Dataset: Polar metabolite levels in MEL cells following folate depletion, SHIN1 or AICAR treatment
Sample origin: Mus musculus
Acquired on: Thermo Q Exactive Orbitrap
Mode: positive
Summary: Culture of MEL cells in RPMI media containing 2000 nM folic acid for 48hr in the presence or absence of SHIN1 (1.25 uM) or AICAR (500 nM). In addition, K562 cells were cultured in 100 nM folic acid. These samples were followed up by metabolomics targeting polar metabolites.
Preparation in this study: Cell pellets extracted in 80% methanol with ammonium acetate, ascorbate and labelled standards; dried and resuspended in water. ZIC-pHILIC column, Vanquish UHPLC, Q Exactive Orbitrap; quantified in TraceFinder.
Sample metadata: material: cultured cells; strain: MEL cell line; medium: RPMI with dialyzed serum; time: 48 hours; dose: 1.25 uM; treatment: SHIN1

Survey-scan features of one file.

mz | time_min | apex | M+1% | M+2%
231.098 | 7.28 | 3.5e6 | 8 | -
190.108 | 7.28 | 2.5e6 | - | -
228.098 | 7.28 | 2.3e6 | - | -
186.040 | 7.28 | 2.2e6 | - | -
189.040 | 7.32 | 1.6e7 | 7 | 1
157.061 | 7.32 | 7.2e6 | 8 | -
195.062 | 7.32 | 6.0e6 | 6 | -
129.018 | 7.32 | 4.3e6 | 5 | -
160.024 | 7.32 | 3.9e6 | - | -
178.035 | 7.32 | 2.7e6 | - | -
143.045 | 7.32 | 2.3e6 | - | -
211.022 | 7.32 | 2.2e6 | - | -
134.061 | 7.36 | 3.5e6 | - | -
116.067 | 7.36 | 2.8e6 | - | -
306.082 | 7.36 | 2.6e6 | 8 | -
116.071 | 7.40 | 5.4e8 | 0 | -
122.085 | 7.40 | 1.0e8 | - | -
117.074 | 7.40 | 3.2e7 | 3 | -
70.065 | 7.40 | 9.6e6 | 6 | -
121.081 | 7.40 | 3.3e6 | - | -
75.076 | 7.40 | 2.9e6 | - | -
292.114 | 7.45 | 5.6e6 | 13 | 2
177.051 | 7.47 | 7.6e6 | 6 | -
118.086 | 7.47 | 4.6e6 | - | -
241.155 | 7.47 | 4.3e6 | - | -
145.025 | 7.47 | 3.3e6 | - | -
116.076 | 7.51 | 2.6e6 | - | -
74.097 | 7.51 | 2.3e6 | - | -
122.082 | 7.55 | 2.7e6 | - | -
261.108 | 7.57 | 1.3e7 | 11 | 1
247.093 | 7.59 | 5.2e7 | 10 | 1
165.055 | 7.59 | 6.8e6 | 11 | -
192.051 | 7.59 | 3.0e6 | - | -
176.056 | 7.59 | 2.8e6 | 6 | -
263.076 | 7.61 | 4.7e6 | 11 | -
192.109 | 7.62 | 4.1e7 | - | -
182.082 | 7.62 | 3.9e7 | 11 | 1
174.085 | 7.62 | 7.5e6 | - | -
136.076 | 7.62 | 7.3e6 | 7 | -
145.100 | 7.62 | 6.6e6 | - | -
123.044 | 7.62 | 2.3e6 | - | -
191.106 | 7.62 | 2.3e6 | - | -
354.103 | 7.70 | 2.3e7 | 13 | 3
189.087 | 7.74 | 2.2e7 | 8 | 1
206.103 | 7.74 | 9.4e6 | 8 | -
89.035 | 7.74 | 7.4e6 | - | -
225.072 | 7.74 | 4.0e6 | 7 | -
230.027 | 7.74 | 3.6e6 | - | -
190.035 | 7.74 | 3.2e6 | 9 | -
171.077 | 7.74 | 2.6e6 | 9 | -
217.082 | 7.78 | 7.4e6 | 8 | -
208.045 | 7.78 | 2.2e6 | - | -
257.077 | 7.81 | 1.3e7 | 11 | 1
376.085 | 7.81 | 3.9e6 | - | -
257.027 | 7.83 | 2.4e6 | 10 | -
162.113 | 7.89 | 1.1e7 | 7 | -
349.088 | 7.89 | 2.4e6 | 14 | -
154.057 | 7.89 | 2.2e6 | - | -
89.035 | 7.93 | 7.9e7 | 2 | -
177.062 | 7.93 | 1.5e7 | 4 | -
274.104 | 8.01 | 5.4e6 | 11 | 1
266.069 | 8.01 | 3.0e6 | 7 | 5
207.061 | 8.01 | 2.8e6 | 8 | -
246.097 | 8.01 | 2.5e6 | 7 | -
264.108 | 8.02 | 1.3e7 | 11 | 2
104.071 | 8.04 | 2.6e6 | - | -
252.108 | 8.06 | 4.8e6 | 10 | -
155.045 | 8.12 | 2.3e6 | 8 | -
810.134 | 8.12 | 2.2e6 | 24 | 10
261.108 | 8.16 | 5.4e7 | 11 | 1
249.108 | 8.16 | 7.4e6 | 10 | -
173.092 | 8.16 | 6.8e6 | 8 | -
166.054 | 8.20 | 1.2e8 | 5 | 5
149.027 | 8.20 | 9.2e6 | 5 | 5
198.089 | 8.20 | 8.8e6 | 7 | -
174.063 | 8.20 | 7.9e6 | - | -
118.086 | 8.20 | 4.9e6 | - | -
172.067 | 8.23 | 1.7e8 | - | -
154.044 | 8.23 | 1.2e7 | - | -
171.064 | 8.23 | 7.7e6 | - | -
173.056 | 8.27 | 5.1e6 | 7 | -
203.067 | 8.31 | 6.0e7 | 8 | 1
185.056 | 8.31 | 1.5e7 | 7 | -
167.045 | 8.31 | 4.4e6 | - | -
137.035 | 8.31 | 3.2e6 | - | -
279.119 | 8.33 | 1.7e7 | 11 | 2
234.077 | 8.35 | 2.3e6 | 9 | -
178.071 | 8.39 | 3.8e7 | 6 | 1
104.107 | 8.39 | 3.3e7 | - | -
247.057 | 8.39 | 1.1e7 | 6 | -
344.091 | 8.39 | 2.1e6 | 16 | -
159.027 | 8.42 | 1.8e7 | 5 | -
154.071 | 8.42 | 2.7e6 | - | -
295.051 | 8.42 | 2.6e6 | 18 | 13
160.061 | 8.42 | 2.3e6 | - | -
298.094 | 8.46 | 2.2e7 | 9 | 2
314.054 | 8.46 | 8.6e6 | 8 | 1
297.098 | 8.46 | 5.2e6 | - | -
320.098 | 8.46 | 3.8e6 | - | -
254.051 | 8.46 | 3.7e6 | 8 | -
148.061 | 8.46 | 3.0e6 | - | -
305.098 | 8.46 | 2.7e6 | 16 | -
319.009 | 8.46 | 2.3e6 | 8 | -
254.069 | 8.48 | 2.0e7 | 9 | 5
333.093 | 8.50 | 5.4e6 | 13 | 2
303.049 | 8.50 | 5.1e6 | 8 | 3
166.071 | 8.50 | 4.8e6 | - | -
171.113 | 8.50 | 3.9e6 | - | -
105.111 | 8.50 | 2.2e6 | - | -
331.077 | 8.54 | 4.2e6 | 12 | -
235.093 | 8.54 | 2.9e6 | 7 | -
265.103 | 8.57 | 4.4e6 | 10 | 1
277.103 | 8.57 | 2.3e6 | 11 | -
212.095 | 8.61 | 7.2e7 | 7 | 5
219.098 | 8.61 | 5.5e7 | 9 | 1
147.029 | 8.61 | 7.7e6 | - | -
147.040 | 8.61 | 5.3e6 | - | -
174.040 | 8.61 | 5.3e6 | - | -
234.061 | 8.61 | 5.1e6 | - | -
233.077 | 8.61 | 3.8e6 | - | -
221.113 | 8.61 | 3.8e6 | 8 | -
203.053 | 8.61 | 3.8e6 | - | -
192.051 | 8.61 | 3.6e6 | - | -
239.139 | 8.61 | 3.1e6 | 12 | -
291.052 | 8.61 | 2.9e6 | 10 | 4
308.079 | 8.61 | 2.8e6 | 12 | 8
194.103 | 8.61 | 2.5e6 | 8 | -
201.087 | 8.61 | 2.4e6 | - | -
195.062 | 8.61 | 2.3e6 | - | -
198.098 | 8.61 | 2.3e6 | - | -
276.192 | 8.65 | 4.9e6 | 12 | -
104.071 | 8.65 | 3.8e6 | - | -
159.040 | 8.65 | 3.0e6 | - | -
102.055 | 8.69 | 5.6e6 | 4 | -
120.066 | 8.73 | 4.2e7 | 5 | 1
125.076 | 8.73 | 1.2e7 | - | -
74.060 | 8.73 | 3.0e6 | - | -
110.071 | 8.76 | 2.8e6 | 9 | -
156.077 | 8.80 | 4.1e7 | 6 | -
165.088 | 8.80 | 1.3e7 | - | -
225.048 | 8.80 | 3.3e6 | 8 | -
185.056 | 8.80 | 3.0e6 | 7 | -
129.066 | 8.80 | 2.3e6 | - | -
203.067 | 8.84 | 2.5e7 | 8 | 1
86.060 | 8.88 | 6.8e6 | - | -
132.077 | 8.88 | 5.9e6 | - | -
258.122 | 8.88 | 2.9e6 | 6 | -
336.087 | 8.90 | 2.5e6 | - | -
441.163 | 8.92 | 5.4e7 | 21 | 3
280.092 | 8.92 | 1.0e7 | 11 | 1
362.084 | 8.92 | 6.0e6 | 13 | 3
284.106 | 8.92 | 3.6e6 | 17 | -
184.074 | 8.92 | 2.9e6 | - | -
259.108 | 8.92 | 2.6e6 | - | -
125.000 | 8.92 | 2.3e6 | - | -
258.110 | 8.93 | 9.4e8 | 9 | 1
515.214 | 8.93 | 4.6e6 | 19 | 3
132.066 | 8.95 | 2.0e8 | 5 | 1
90.055 | 8.95 | 6.6e7 | 3 | -
114.055 | 8.95 | 4.2e6 | - | -
94.062 | 8.99 | 3.1e6 | - | -
129.066 | 9.03 | 3.7e7 | 5 | -
90.055 | 9.07 | 5.5e7 | - | -
177.051 | 9.07 | 5.1e6 | - | -
217.130 | 9.07 | 3.3e6 | 8 | -
154.057 | 9.10 | 7.6e6 | - | -
187.035 | 9.14 | 3.5e6 | 7 | -
146.093 | 9.18 | 8.8e6 | 4 | -
170.058 | 9.18 | 8.8e6 | 4 | -
348.070 | 9.20 | 3.6e6 | 13 | -
84.045 | 9.22 | 1.2e7 | - | -
101.071 | 9.22 | 3.1e6 | - | -
169.059 | 9.26 | 5.4e6 | 5 | 7
147.083 | 9.26 | 2.6e6 | - | -
147.077 | 9.29 | 3.8e8 | 6 | 1
130.050 | 9.29 | 2.7e8 | 5 | 1
148.074 | 9.29 | 2.9e6 | - | -
664.117 | 9.33 | 4.4e7 | 24 | 6
332.562 | 9.33 | 2.4e7 | 25 | -
123.055 | 9.33 | 1.1e7 | 6 | -
249.108 | 9.33 | 5.5e6 | 10 | 1
542.069 | 9.33 | 2.3e6 | 19 | 3
243.098 | 9.37 | 1.3e7 | 11 | -
132.066 | 9.37 | 3.6e6 | - | -
348.140 | 9.37 | 3.1e6 | 16 | -
133.061 | 9.41 | 6.7e7 | 4 | 1
155.043 | 9.41 | 8.2e6 | 5 | -
87.055 | 9.41 | 5.0e6 | - | -
177.040 | 9.41 | 3.5e6 | 7 | -
90.055 | 9.45 | 8.7e6 | 5 | -
116.034 | 9.45 | 5.5e6 | 4 | -
233.077 | 9.48 | 2.9e6 | 7 | -
90.055 | 9.52 | 1.2e7 | 3 | -
106.050 | 9.52 | 7.8e6 | - | -
136.061 | 9.52 | 5.0e6 | 4 | -
277.103 | 9.52 | 4.9e6 | 13 | -
132.066 | 9.52 | 4.5e6 | 5 | -
104.071 | 9.56 | 1.0e7 | 4 | -
118.086 | 9.56 | 4.2e6 | - | -
162.076 | 9.56 | 2.3e6 | - | -
